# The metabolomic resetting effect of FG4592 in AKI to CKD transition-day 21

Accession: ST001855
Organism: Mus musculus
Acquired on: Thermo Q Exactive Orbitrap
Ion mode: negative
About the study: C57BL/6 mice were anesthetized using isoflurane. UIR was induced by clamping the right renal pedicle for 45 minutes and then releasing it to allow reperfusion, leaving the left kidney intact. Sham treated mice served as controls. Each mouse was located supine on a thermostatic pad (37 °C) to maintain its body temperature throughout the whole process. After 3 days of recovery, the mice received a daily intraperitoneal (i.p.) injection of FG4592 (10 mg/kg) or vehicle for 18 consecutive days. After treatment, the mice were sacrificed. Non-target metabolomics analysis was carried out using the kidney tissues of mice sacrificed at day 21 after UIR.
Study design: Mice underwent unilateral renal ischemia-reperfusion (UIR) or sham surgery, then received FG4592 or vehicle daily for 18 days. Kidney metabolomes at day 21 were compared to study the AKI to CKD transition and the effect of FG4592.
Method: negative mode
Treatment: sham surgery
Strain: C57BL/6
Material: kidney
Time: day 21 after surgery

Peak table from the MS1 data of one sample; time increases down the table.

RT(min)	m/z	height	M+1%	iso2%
1.48	376.949	1.8e5	-	-
1.48	170.943	1.3e5	-	-
1.50	486.869	5.9e5	-	-
1.50	171.027	5.0e5	-	-
1.50	365.035	4.4e5	-	-
1.50	229.059	4.1e5	-	-
1.50	211.082	3.8e5	-	-
1.50	440.902	2.9e5	-	-
1.50	456.877	2.6e5	-	-
1.50	658.824	2.5e5	-	-
1.50	522.848	2.4e5	-	-
1.50	690.772	2.4e5	-	-
1.50	538.822	2.2e5	-	-
1.50	758.759	2.1e5	-	-
1.50	356.941	1.9e5	-	-
1.50	308.961	1.9e5	-	-
1.50	454.861	1.8e5	-	-
1.50	297.048	1.5e5	-	-
1.50	118.929	1.5e5	-	-
1.50	438.887	1.4e5	-	-
1.50	84.989	1.2e5	-	-
1.53	282.907	6.6e5	-	-
1.53	448.832	6.6e5	-	-
1.53	502.844	6.0e5	-	-
1.53	304.927	5.1e5	-	-
1.53	320.901	4.8e5	-	-
1.53	388.889	4.6e5	-	-
1.53	366.868	4.6e5	-	-
1.53	288.953	4.3e5	-	-
1.53	198.944	4.3e5	-	-
1.53	372.915	3.6e5	-	-
1.53	220.965	3.5e5	-	-
1.53	472.850	2.8e5	-	-
1.53	404.863	2.5e5	-	-
1.53	586.806	2.3e5	-	-
1.53	622.784	2.2e5	-	-
1.53	448.997	2.1e5	-	-
1.53	381.009	1.9e5	-	-
1.53	254.906	1.7e5	-	-
1.53	125.023	1.6e5	-	-
1.53	255.072	1.6e5	-	-
1.53	227.077	1.2e5	-	-
1.55	393.041	6.4e5	-	-
1.55	277.074	5.3e5	-	-
1.55	247.063	4.4e5	-	-
1.55	236.939	4.3e5	-	-
1.55	377.067	4.0e5	-	-
1.55	409.015	3.8e5	-	-
1.55	221.066	2.5e5	-	-
1.55	252.914	2.4e5	-	-
1.55	341.027	1.7e5	-	-
1.55	152.977	1.6e5	-	-
1.57	325.054	6.5e5	-	-
1.57	111.019	6.4e5	-	-
1.57	236.077	4.6e5	-	-
1.57	240.055	4.4e5	-	-
1.57	277.141	2.9e5	-	-
1.57	164.956	2.5e5	-	-
1.57	204.087	2.3e5	-	-
1.57	317.147	1.8e5	-	-
1.57	100.039	1.2e5	-	-
1.57	263.125	8.6e4	-	-
1.57	208.082	5.8e4	-	-
1.57	295.092	4.4e4	-	-
1.60	279.090	6.3e5	-	-
1.60	122.023	5.6e5	-	-
1.60	141.066	4.7e5	-	-
1.60	335.147	4.6e5	-	-
1.60	188.056	3.6e5	-	-
1.60	189.087	3.5e5	-	-
1.60	156.077	2.7e5	-	-
1.60	230.126	2.6e5	-	-
1.60	334.126	2.6e5	-	-
1.60	174.101	2.4e5	-	-
1.60	253.093	1.9e5	-	-
1.60	320.116	1.6e5	-	-
1.60	347.217	1.5e5	-	-
1.60	231.063	9.2e4	-	-
1.60	171.019	7.9e4	-	-
1.62	189.057	6.3e5	-	-
1.62	252.120	5.1e5	-	-
1.62	188.103	4.9e5	-	-
1.62	176.092	4.6e5	-	-
1.62	147.065	4.0e5	-	-
1.62	185.021	3.3e5	-	-
1.62	206.114	1.3e5	-	-
1.62	268.104	1.3e5	-	-
1.62	362.157	1.3e5	-	-
1.62	377.168	1.1e5	-	-
1.62	234.062	9.5e4	-	-
1.62	125.042	4.0e4	-	-
1.65	199.037	6.5e5	-	-
1.65	192.033	6.4e5	-	-
1.65	133.049	6.4e5	-	-
1.65	187.108	6.0e5	-	-
1.65	171.077	5.8e5	-	-
1.65	339.141	4.9e5	-	-
1.65	378.122	4.3e5	-	-
1.65	91.002	4.0e5	-	-
1.65	159.076	3.9e5	-	-
1.65	255.988	3.8e5	-	-
1.65	382.101	3.4e5	-	-
1.65	258.075	2.7e5	-	-
1.65	139.050	2.6e5	-	-
1.65	325.126	2.5e5	-	-
1.65	227.103	2.4e5	-	-
1.65	366.188	2.3e5	-	-
1.65	284.126	2.3e5	-	-
1.65	380.137	2.2e5	-	-
1.65	210.098	1.8e5	-	-
1.65	233.150	1.5e5	-	-
1.65	257.983	1.5e5	-	-
1.65	187.018	1.1e5	-	-
1.65	173.081	9.7e4	-	-
1.65	214.108	7.9e4	-	-
1.65	105.029	5.9e4	-	-
1.65	335.157	5.9e4	-	-
1.65	211.997	5.5e4	-	-
1.65	217.029	4.7e4	-	-
1.65	239.016	4.3e4	-	-
1.65	273.146	2.9e4	-	-
1.68	350.127	5.6e5	-	-
1.68	196.072	4.5e5	-	-
1.68	198.077	4.2e5	-	-
1.68	147.029	4.0e5	-	-
1.68	169.061	3.7e5	-	-
1.68	387.115	3.0e5	-	-
1.68	230.997	2.3e5	-	-
1.68	120.011	1.7e5	-	-
1.68	286.105	1.1e5	-	-
1.68	287.136	9.6e4	-	-
1.68	228.099	7.7e4	-	-
1.68	131.045	5.6e4	-	-
1.68	88.986	5.4e4	-	-
1.70	130.086	6.3e5	-	-
1.70	549.168	4.9e5	-	-
1.70	366.141	4.5e5	-	-
1.70	127.039	3.5e5	-	-
1.70	132.065	3.4e5	-	-
1.70	222.098	3.1e5	-	-
1.70	393.169	2.3e5	-	-
1.70	187.119	2.2e5	-	-
1.70	299.099	2.1e5	-	-
1.70	192.087	1.6e5	-	-
1.70	238.093	1.5e5	-	-
1.70	232.046	1.4e5	-	-
1.70	228.064	9.2e4	-	-
1.70	228.124	6.8e4	-	-
1.70	144.029	6.4e4	-	-
1.70	238.129	5.3e4	-	-
1.70	155.081	3.2e4	-	-
1.73	283.142	1.5e5	-	-
1.73	288.121	1.4e5	-	-
1.73	105.018	1.3e5	-	-
1.73	205.035	1.3e5	-	-
1.73	126.017	1.2e5	-	-
1.73	173.045	1.2e5	-	-
1.73	142.997	1.1e5	-	-
1.73	348.142	1.1e5	-	-
1.73	345.215	1.1e5	-	-
1.73	184.073	1.1e5	-	-
1.73	323.146	8.7e4	-	-
1.73	246.075	6.5e4	-	-
1.73	88.002	5.0e4	-	-
1.73	100.002	4.0e4	-	-
1.73	287.166	3.4e4	-	-
1.73	163.014	2.9e4	-	-
1.73	147.019	2.6e4	-	-
1.75	305.136	5.0e5	-	-
1.75	172.061	3.3e5	-	-
1.75	133.013	2.6e5	-	-
1.75	193.071	2.2e5	-	-
1.75	360.142	1.8e5	-	-
1.75	319.115	1.7e5	-	-
1.75	231.098	1.2e5	-	-
1.75	131.053	1.2e5	-	-
1.75	332.147	1.0e5	-	-
1.75	175.060	1.0e5	-	-
1.75	141.012	8.7e4	-	-
1.75	316.115	4.8e4	-	-
1.75	143.053	4.4e4	-	-
1.75	161.023	3.7e4	-	-
1.75	134.035	3.4e4	-	-
1.78	129.018	6.4e5	-	-
1.78	182.093	5.8e5	-	-
1.78	162.022	5.1e5	-	-
1.78	219.014	5.1e5	-	-
1.78	287.089	4.5e5	-	-
1.78	159.065	4.2e5	-	-
1.78	261.008	3.8e5	-	-
1.78	191.019	1.9e5	-	-
1.78	98.023	1.7e5	-	-
1.78	367.028	1.5e5	-	-
1.78	183.006	1.0e5	-	-
1.78	145.013	1.0e5	-	-
1.78	217.119	1.0e5	-	-
1.78	157.061	4.4e4	-	-
1.78	211.061	3.6e4	-	-
1.78	96.959	3.4e4	-	-
1.78	141.054	3.2e4	-	-
